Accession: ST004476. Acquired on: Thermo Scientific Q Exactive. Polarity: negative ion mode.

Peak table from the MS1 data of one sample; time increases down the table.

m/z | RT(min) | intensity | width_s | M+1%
150.056 | 6.04 | 5.0e4 | 7 | -
264.100 | 6.04 | 1.5e5 | 5 | -
135.045 | 6.04 | 1.3e5 | 3 | -
166.016 | 6.04 | 1.3e5 | 10 | -
205.160 | 6.04 | 6.1e4 | 2 | -
688.790 | 6.04 | 5.9e4 | 5 | -
182.988 | 6.04 | 5.8e4 | 8 | -
412.922 | 6.04 | 5.1e4 | 3 | -
490.856 | 6.05 | 1.6e5 | 9 | -
182.955 | 6.05 | 1.0e5 | 5 | -
124.040 | 6.05 | 8.7e4 | 11 | -
265.093 | 6.05 | 6.2e4 | 4 | -
225.062 | 6.05 | 5.0e4 | 3 | -
352.213 | 6.05 | 5.0e4 | 5 | -
99.045 | 6.05 | 4.9e4 | 8 | -
119.077 | 6.06 | 2.6e5 | 10 | -
121.040 | 6.06 | 2.2e5 | 4 | -
147.068 | 6.06 | 1.8e5 | 3 | -
293.176 | 6.06 | 1.2e5 | 12 | -
346.260 | 6.06 | 8.7e4 | 5 | -
207.051 | 6.06 | 8.6e4 | 4 | -
394.878 | 6.06 | 5.8e4 | 7 | -
112.004 | 6.06 | 5.4e4 | 10 | -
311.169 | 6.06 | 5.3e4 | 5 | -
121.014 | 6.06 | 4.8e4 | 4 | -
105.955 | 6.07 | 3.2e5 | 5 | -
180.957 | 6.07 | 1.9e5 | 6 | -
265.075 | 6.07 | 1.1e5 | 5 | -
168.066 | 6.07 | 9.7e4 | 5 | -
237.061 | 6.07 | 8.7e4 | 6 | -
266.187 | 6.07 | 6.4e4 | 6 | -
325.184 | 6.07 | 6.2e4 | 6 | -
222.015 | 6.07 | 6.1e4 | 6 | -
146.046 | 6.07 | 6.0e4 | 6 | -
113.061 | 6.07 | 5.7e4 | 3 | -
225.015 | 6.07 | 5.3e4 | 6 | -
267.090 | 6.07 | 4.9e4 | 4 | -
150.002 | 6.08 | 2.3e5 | 8 | 12
162.077 | 6.08 | 2.1e5 | 55 | -
95.025 | 6.08 | 1.8e5 | 15 | -
235.181 | 6.08 | 1.4e5 | 6 | -
108.046 | 6.08 | 1.4e5 | 5 | -
156.971 | 6.08 | 1.3e5 | 3 | -
136.040 | 6.08 | 1.3e5 | 6 | -
197.049 | 6.08 | 1.1e5 | 5 | -
102.020 | 6.08 | 9.0e4 | 11 | -
179.918 | 6.08 | 6.7e4 | 5 | -
85.029 | 6.08 | 6.6e4 | 14 | -
215.015 | 6.08 | 5.9e4 | 4 | -
190.036 | 6.08 | 4.9e4 | 4 | -
120.017 | 6.08 | 4.9e4 | 5 | -
111.056 | 6.08 | 4.8e4 | 4 | -
194.082 | 6.08 | 4.6e4 | 7 | -
118.993 | 6.09 | 2.5e5 | 5 | -
135.045 | 6.09 | 1.4e5 | 9 | -
322.124 | 6.09 | 1.3e5 | 5 | 27
215.051 | 6.09 | 1.1e5 | 6 | -
126.056 | 6.09 | 1.1e5 | 13 | -
109.041 | 6.09 | 9.0e4 | 14 | -
87.020 | 6.09 | 8.7e4 | 13 | -
94.965 | 6.09 | 7.5e4 | 7 | -
166.993 | 6.09 | 7.1e4 | 14 | -
166.050 | 6.09 | 6.6e4 | 8 | -
191.108 | 6.09 | 6.4e4 | 11 | -
114.921 | 6.09 | 6.0e4 | 4 | -
222.098 | 6.09 | 4.8e4 | 13 | -
197.020 | 6.09 | 4.8e4 | 8 | -
241.156 | 6.10 | 2.3e5 | 12 | 14
294.903 | 6.10 | 2.3e5 | 12 | -
245.043 | 6.10 | 1.9e5 | 12 | -
392.880 | 6.10 | 1.6e5 | 12 | -
281.108 | 6.10 | 1.6e5 | 5 | -
116.043 | 6.10 | 6.9e4 | 10 | -
180.066 | 6.10 | 5.2e4 | 9 | -
492.836 | 6.10 | 4.8e4 | 4 | -
106.986 | 6.11 | 1.1e5 | 9 | -
148.907 | 6.11 | 8.5e4 | 5 | -
394.859 | 6.11 | 7.3e4 | 5 | -
111.947 | 6.11 | 6.7e4 | 9 | -
110.036 | 6.11 | 5.6e4 | 9 | -
173.956 | 6.11 | 4.8e4 | 5 | -
144.067 | 6.12 | 7.4e4 | 14 | -
211.134 | 6.13 | 1.1e5 | 14 | -
107.994 | 6.13 | 8.7e4 | 8 | -
236.861 | 6.13 | 6.4e4 | 3 | -
248.973 | 6.13 | 4.9e4 | 8 | -
232.975 | 6.13 | 4.6e4 | 7 | -
114.936 | 6.14 | 3.9e5 | 8 | -
103.040 | 6.14 | 3.4e5 | 10 | -
180.923 | 6.14 | 1.6e5 | 5 | -
171.957 | 6.14 | 8.7e4 | 7 | -
105.019 | 6.14 | 7.8e4 | 5 | -
79.957 | 6.14 | 7.4e4 | 10 | -
185.082 | 6.14 | 7.0e4 | 10 | -
252.892 | 6.14 | 5.9e4 | 4 | -
164.928 | 6.14 | 5.0e4 | 5 | -
87.009 | 6.15 | 4.4e5 | 12 | -
117.019 | 6.15 | 3.4e5 | 62 | -
181.134 | 6.15 | 2.8e5 | 13 | 14
140.963 | 6.15 | 2.5e5 | 2 | -
94.972 | 6.15 | 2.5e5 | 6 | -
155.874 | 6.15 | 2.3e5 | 5 | -
146.908 | 6.15 | 2.0e5 | 7 | -
137.024 | 6.15 | 1.9e5 | 5 | -
165.019 | 6.15 | 1.7e5 | 2 | -
138.860 | 6.15 | 1.6e5 | 5 | -
117.056 | 6.15 | 1.4e5 | 12 | -
174.992 | 6.15 | 1.1e5 | 10 | -
165.040 | 6.15 | 1.1e5 | 11 | -
161.944 | 6.15 | 1.0e5 | 6 | -
160.949 | 6.15 | 9.8e4 | 4 | -
159.066 | 6.15 | 7.6e4 | 5 | -
127.040 | 6.15 | 6.5e4 | 10 | -
182.921 | 6.15 | 5.3e4 | 4 | -
172.958 | 6.15 | 4.7e4 | 4 | -
94.981 | 6.16 | 4.0e5 | 7 | -
157.087 | 6.16 | 3.5e5 | 13 | 11
242.176 | 6.16 | 2.5e5 | 10 | 17
96.970 | 6.16 | 1.9e5 | 3 | -
116.935 | 6.16 | 1.6e5 | 11 | -
128.035 | 6.16 | 1.6e5 | 9 | -
278.929 | 6.16 | 1.4e5 | 3 | -
145.050 | 6.16 | 1.1e5 | 5 | -
183.004 | 6.16 | 1.1e5 | 12 | -
114.020 | 6.16 | 1.0e5 | 12 | -
284.267 | 6.16 | 9.2e4 | 12 | -
157.872 | 6.16 | 8.5e4 | 4 | -
376.906 | 6.16 | 7.8e4 | 3 | -
392.937 | 6.16 | 5.7e4 | 3 | -
157.871 | 6.16 | 4.9e4 | 4 | -
224.803 | 6.16 | 4.7e4 | 4 | -
116.973 | 6.17 | 2.3e5 | 2 | -
136.862 | 6.17 | 2.2e5 | 5 | -
294.960 | 6.17 | 9.8e4 | 3 | -
156.001 | 6.17 | 8.5e4 | 9 | -
92.025 | 6.17 | 5.0e4 | 5 | -
157.123 | 6.18 | 2.3e5 | 18 | -
158.939 | 6.18 | 2.2e5 | 7 | -
100.004 | 6.18 | 2.0e5 | 195 | -
98.949 | 6.18 | 1.9e5 | 3 | -
262.955 | 6.18 | 1.7e5 | 2 | -
116.929 | 6.18 | 1.3e5 | 5 | -
101.981 | 6.18 | 1.0e5 | 3 | -
118.041 | 6.18 | 1.0e5 | 13 | -
152.035 | 6.18 | 9.4e4 | 13 | -
106.025 | 6.18 | 8.1e4 | 6 | -
376.963 | 6.18 | 7.5e4 | 3 | -
196.983 | 6.18 | 6.1e4 | 3 | -
206.942 | 6.18 | 5.3e4 | 11 | -
103.957 | 6.19 | 4.1e5 | 6 | -
278.986 | 6.19 | 2.7e5 | 3 | -
119.976 | 6.19 | 2.2e5 | 2 | -
418.974 | 6.19 | 1.8e5 | 2 | -
158.910 | 6.19 | 1.7e5 | 2 | -
112.923 | 6.19 | 1.4e5 | 2 | -
389.291 | 6.19 | 7.9e4 | 5 | -
146.025 | 6.19 | 7.1e4 | 12 | -
138.988 | 6.19 | 5.9e4 | 2 | -
182.988 | 6.19 | 5.5e4 | 3 | -
197.048 | 6.20 | 3.6e5 | 2 | -
360.989 | 6.20 | 2.6e5 | 2 | -
265.075 | 6.20 | 2.6e5 | 2 | -
246.981 | 6.20 | 2.2e5 | 2 | -
180.957 | 6.20 | 1.9e5 | 4 | -
190.015 | 6.20 | 1.5e5 | 3 | -
442.992 | 6.20 | 1.5e5 | 3 | -
316.978 | 6.20 | 1.1e5 | 3 | -
182.955 | 6.20 | 1.1e5 | 2 | -
215.015 | 6.20 | 1.1e5 | 2 | -
90.028 | 6.20 | 1.0e5 | 12 | -
417.322 | 6.20 | 9.6e4 | 3 | -
92.011 | 6.20 | 8.4e4 | 12 | -
225.994 | 6.21 | 4.4e5 | 4 | -
180.038 | 6.21 | 2.5e5 | 2 | -
108.013 | 6.21 | 1.7e5 | 3 | -
299.006 | 6.21 | 1.5e5 | 5 | -
267.090 | 6.21 | 1.2e5 | 2 | -
122.022 | 6.22 | 4.2e5 | 6 | -
390.001 | 6.22 | 4.1e5 | 4 | -
328.984 | 6.22 | 1.8e5 | 5 | -
591.025 | 6.22 | 1.8e5 | 2 | -
264.016 | 6.22 | 1.7e5 | 3 | -
472.003 | 6.22 | 1.6e5 | 7 | -
224.999 | 6.22 | 1.3e5 | 2 | -
307.997 | 6.23 | 4.2e5 | 4 | -
731.012 | 6.23 | 3.6e5 | 6 | -
386.779 | 6.23 | 3.3e5 | 3 | -
985.007 | 6.24 | 4.1e5 | 18 | -
563.013 | 6.24 | 3.1e5 | 3 | -
604.516 | 6.24 | 2.7e5 | 4 | -
615.994 | 6.24 | 1.9e5 | 3 | -
381.009 | 6.24 | 9.7e4 | 4 | -
124.002 | 6.25 | 4.3e5 | 11 | -
768.522 | 6.25 | 3.1e5 | 3 | -
171.027 | 6.25 | 2.1e5 | 12 | -
282.975 | 6.25 | 2.0e5 | 4 | -
155.032 | 6.25 | 1.2e5 | 7 | -
200.972 | 6.25 | 9.9e4 | 4 | -
362.981 | 6.26 | 4.6e5 | 8 | -
686.518 | 6.26 | 2.8e5 | 3 | -
140.009 | 6.26 | 2.0e5 | 8 | -
304.945 | 6.26 | 9.5e4 | 6 | -
374.005 | 6.26 | 7.3e4 | 5 | -
209.999 | 6.26 | 4.4e5 | 4 | -
82.003 | 6.26 | 3.9e5 | 2 | -
691.186 | 6.26 | 2.5e5 | 8 | -
398.981 | 6.26 | 8.1e4 | 7 | -
157.012 | 6.27 | 4.2e5 | 4 | -
537.016 | 6.27 | 3.1e5 | 7 | -
809.524 | 6.27 | 3.1e5 | 3 | -
550.616 | 6.27 | 2.4e5 | 7 | -
198.975 | 6.28 | 4.6e5 | 10 | -
921.048 | 6.28 | 3.4e5 | 3 | -
226.027 | 6.28 | 3.1e5 | 8 | -
904.007 | 6.28 | 2.7e5 | 3 | -
780.000 | 6.28 | 2.4e5 | 3 | -
444.984 | 6.28 | 2.1e5 | 4 | -
632.524 | 6.28 | 1.2e5 | 7 | -
592.535 | 6.28 | 1.2e5 | 6 | -
577.548 | 6.28 | 1.1e5 | 9 | -
592.033 | 6.29 | 4.2e5 | 9 | -
85.595 | 6.29 | 7.5e4 | 6 | -
551.447 | 6.30 | 2.5e5 | 4 | -
97.026 | 6.30 | 2.5e5 | 6 | -
469.354 | 6.31 | 4.5e5 | 4 | -
891.024 | 6.31 | 3.9e5 | 3 | -
636.043 | 6.31 | 2.9e5 | 7 | -
645.517 | 6.31 | 2.7e5 | 3 | -
897.497 | 6.32 | 4.0e5 | 15 | -
455.013 | 6.32 | 3.5e5 | 7 | -
472.036 | 6.32 | 3.3e5 | 7 | -
364.978 | 6.32 | 9.8e4 | 5 | -
308.031 | 6.33 | 4.1e5 | 15 | -
142.075 | 6.34 | 3.6e5 | 3 | -
881.049 | 6.34 | 2.8e5 | 9 | -
798.545 | 6.34 | 2.2e5 | 7 | -
850.022 | 6.35 | 4.8e5 | 8 | 69
591.024 | 6.35 | 2.3e5 | 14 | -
282.975 | 6.35 | 2.2e5 | 2 | -
97.027 | 6.35 | 1.2e5 | 6 | -
932.024 | 6.36 | 4.4e5 | 3 | -
113.993 | 6.36 | 2.4e5 | 6 | -
140.009 | 6.36 | 2.3e5 | 4 | -
727.520 | 6.37 | 3.9e5 | 10 | -
575.996 | 6.37 | 1.9e5 | 7 | -
292.002 | 6.38 | 2.2e5 | 4 | -
904.008 | 6.39 | 2.0e5 | 7 | -
306.198 | 6.39 | 9.4e4 | 8 | -
604.014 | 6.40 | 4.6e5 | 12 | 39
121.039 | 6.40 | 2.5e5 | 6 | -
155.032 | 6.40 | 2.5e5 | 6 | -
471.008 | 6.40 | 1.9e5 | 7 | -
769.022 | 6.40 | 1.5e5 | 7 | -
697.998 | 6.41 | 2.1e5 | 5 | -
862.003 | 6.42 | 2.1e5 | 6 | -
135.051 | 6.42 | 1.7e5 | 15 | -
97.146 | 6.42 | 6.5e4 | 2 | -
615.994 | 6.43 | 3.2e5 | 4 | -
809.523 | 6.43 | 2.5e5 | 7 | -
563.012 | 6.43 | 2.3e5 | 3 | -
850.522 | 6.43 | 1.8e5 | 4 | -
386.784 | 6.44 | 3.4e5 | 10 | -
891.525 | 6.44 | 2.3e5 | 6 | -
469.358 | 6.44 | 2.1e5 | 5 | -
986.010 | 6.44 | 1.8e5 | 4 | -
822.005 | 6.44 | 8.9e4 | 10 | -
635.015 | 6.45 | 2.8e5 | 4 | -
645.517 | 6.45 | 2.2e5 | 3 | -
779.999 | 6.45 | 2.1e5 | 3 | -
140.799 | 6.45 | 1.6e5 | 11 | -
436.025 | 6.45 | 7.0e4 | 3 | -
553.011 | 6.46 | 4.5e5 | 15 | -
190.015 | 6.46 | 4.1e5 | 9 | -
299.006 | 6.46 | 2.6e5 | 20 | -
740.002 | 6.46 | 2.1e5 | 4 | -
272.018 | 6.46 | 1.7e5 | 5 | -
554.040 | 6.46 | 1.6e5 | 3 | -
122.022 | 6.47 | 4.6e5 | 22 | -
182.013 | 6.47 | 1.6e5 | 11 | -
649.009 | 6.47 | 1.5e5 | 4 | -
305.084 | 6.47 | 6.0e4 | 5 | -
170.043 | 6.48 | 2.1e5 | 8 | -
463.012 | 6.48 | 2.1e5 | 2 | -
657.497 | 6.48 | 1.9e5 | 3 | 81
88.040 | 6.48 | 1.9e5 | 3 | -
398.982 | 6.48 | 1.4e5 | 4 | -
616.496 | 6.48 | 7.1e4 | 8 | -
545.015 | 6.49 | 5.8e4 | 10 | -
94.981 | 6.50 | 2.3e5 | 3 | -
381.009 | 6.50 | 1.6e5 | 7 | -
791.981 | 6.50 | 1.2e5 | 3 | -
203.032 | 6.50 | 1.1e5 | 12 | -
108.013 | 6.51 | 3.3e5 | 6 | -
82.003 | 6.51 | 2.4e5 | 8 | -
223.058 | 6.51 | 1.4e5 | 7 | -
832.981 | 6.51 | 5.2e4 | 4 | -
468.705 | 6.52 | 1.2e5 | 5 | -
750.980 | 6.52 | 1.1e5 | 5 | -
142.996 | 6.53 | 4.9e5 | 36 | -
138.988 | 6.53 | 1.4e5 | 14 | -
102.056 | 6.53 | 1.3e5 | 10 | -
224.999 | 6.54 | 1.5e5 | 7 | -
698.499 | 6.54 | 1.5e5 | 7 | -
739.499 | 6.54 | 1.1e5 | 7 | -
142.303 | 6.54 | 8.9e4 | 3 | -
944.504 | 6.54 | 5.1e4 | 6 | -
533.991 | 6.54 | 2.2e5 | 3 | -
74.024 | 6.54 | 2.2e5 | 4 | -
346.260 | 6.54 | 1.5e5 | 10 | -
680.958 | 6.54 | 1.1e5 | 6 | -
838.543 | 6.54 | 1.1e5 | 3 | -
774.075 | 6.54 | 5.7e4 | 8 | -
610.069 | 6.55 | 2.5e5 | 6 | -
873.984 | 6.55 | 1.4e5 | 5 | -
72.993 | 6.55 | 1.4e5 | 3 | -
182.955 | 6.55 | 9.7e4 | 6 | -
528.066 | 6.56 | 4.7e5 | 11 | 23
82.003 | 6.56 | 3.0e5 | 3 | -
692.072 | 6.56 | 1.8e5 | 4 | -
283.060 | 6.56 | 1.7e5 | 7 | -
239.059 | 6.56 | 1.4e5 | 11 | -
365.063 | 6.56 | 1.2e5 | 9 | -
627.976 | 6.56 | 1.2e5 | 5 | -
131.091 | 6.56 | 1.1e5 | 139 | -
118.994 | 6.57 | 1.8e5 | 11 | -
283.029 | 6.57 | 8.6e4 | 6 | -
316.979 | 6.58 | 2.0e5 | 13 | -
279.092 | 6.58 | 1.7e5 | 10 | -
141.051 | 6.58 | 1.5e5 | 4 | -
417.322 | 6.58 | 1.1e5 | 6 | -
141.057 | 6.58 | 9.7e4 | 6 | -
141.080 | 6.58 | 7.2e4 | 7 | -
118.005 | 6.59 | 4.8e5 | 5 | -
119.076 | 6.59 | 2.3e5 | 15 | -
105.955 | 6.59 | 1.9e5 | 3 | -
447.066 | 6.59 | 1.7e5 | 6 | -
238.093 | 6.59 | 1.6e5 | 60 | -
146.024 | 6.59 | 1.1e5 | 10 | -
294.013 | 6.59 | 9.5e4 | 5 | -
472.003 | 6.60 | 2.4e5 | 9 | -
389.291 | 6.60 | 2.1e5 | 13 | -
554.006 | 6.60 | 1.3e5 | 3 | -
135.045 | 6.60 | 1.0e5 | 6 | -
201.020 | 6.60 | 9.7e4 | 5 | -
85.029 | 6.60 | 8.6e4 | 5 | -
396.948 | 6.60 | 7.9e4 | 6 | -
226.081 | 6.60 | 7.7e4 | 3 | -
180.038 | 6.61 | 2.6e5 | 8 | -
111.020 | 6.61 | 1.3e5 | 11 | -
166.983 | 6.61 | 1.2e5 | 5 | -
325.184 | 6.61 | 7.7e4 | 11 | -
468.044 | 6.61 | 7.4e4 | 14 | -
352.213 | 6.61 | 6.6e4 | 7 | -
844.962 | 6.61 | 6.0e4 | 5 | -
74.024 | 6.62 | 3.1e5 | 5 | -
265.075 | 6.62 | 2.6e5 | 9 | -
221.030 | 6.62 | 1.1e5 | 5 | -
327.057 | 6.62 | 7.4e4 | 6 | -
200.145 | 6.62 | 6.8e4 | 5 | -
103.957 | 6.63 | 5.0e5 | 6 | -
120.017 | 6.63 | 2.6e5 | 6 | -
201.025 | 6.63 | 2.1e5 | 7 | -
267.090 | 6.63 | 1.4e5 | 8 | -
137.028 | 6.63 | 1.4e5 | 6 | -
239.077 | 6.63 | 9.6e4 | 10 | -
108.046 | 6.63 | 8.6e4 | 10 | -
97.027 | 6.63 | 6.5e4 | 5 | -
256.086 | 6.64 | 4.1e5 | 5 | 6
164.072 | 6.64 | 8.0e4 | 7 | -
196.994 | 6.64 | 7.2e4 | 7 | -
97.029 | 6.64 | 6.2e4 | 5 | -
82.041 | 6.64 | 5.8e4 | 4 | -
215.015 | 6.65 | 1.2e5 | 6 | -
102.020 | 6.65 | 9.0e4 | 9 | -
168.066 | 6.65 | 8.4e4 | 3 | -
239.129 | 6.65 | 8.3e4 | 8 | -
318.974 | 6.65 | 7.7e4 | 8 | -
284.267 | 6.65 | 7.6e4 | 7 | -
140.969 | 6.65 | 7.5e4 | 6 | -
202.026 | 6.65 | 5.7e4 | 8 | -
114.921 | 6.65 | 5.5e4 | 6 | -
411.991 | 6.65 | 5.0e4 | 5 | -
114.936 | 6.66 | 3.0e5 | 6 | -
235.181 | 6.66 | 1.4e5 | 11 | -
304.039 | 6.66 | 1.2e5 | 11 | -
135.045 | 6.66 | 1.0e5 | 3 | -
311.168 | 6.66 | 1.0e5 | 9 | -
215.051 | 6.66 | 9.1e4 | 6 | -
155.071 | 6.66 | 7.3e4 | 5 | -
117.075 | 6.66 | 7.0e4 | 8 | -
118.093 | 6.66 | 6.8e4 | 10 | -
390.294 | 6.66 | 5.7e4 | 4 | -
217.012 | 6.66 | 5.6e4 | 3 | -
178.072 | 6.66 | 4.9e4 | 7 | -
105.955 | 6.67 | 3.1e5 | 4 | -
119.976 | 6.67 | 3.1e5 | 8 | -
158.910 | 6.67 | 1.4e5 | 6 | -
227.015 | 6.67 | 7.1e4 | 115 | -
119.048 | 6.67 | 6.9e4 | 5 | -
206.983 | 6.67 | 6.9e4 | 5 | -
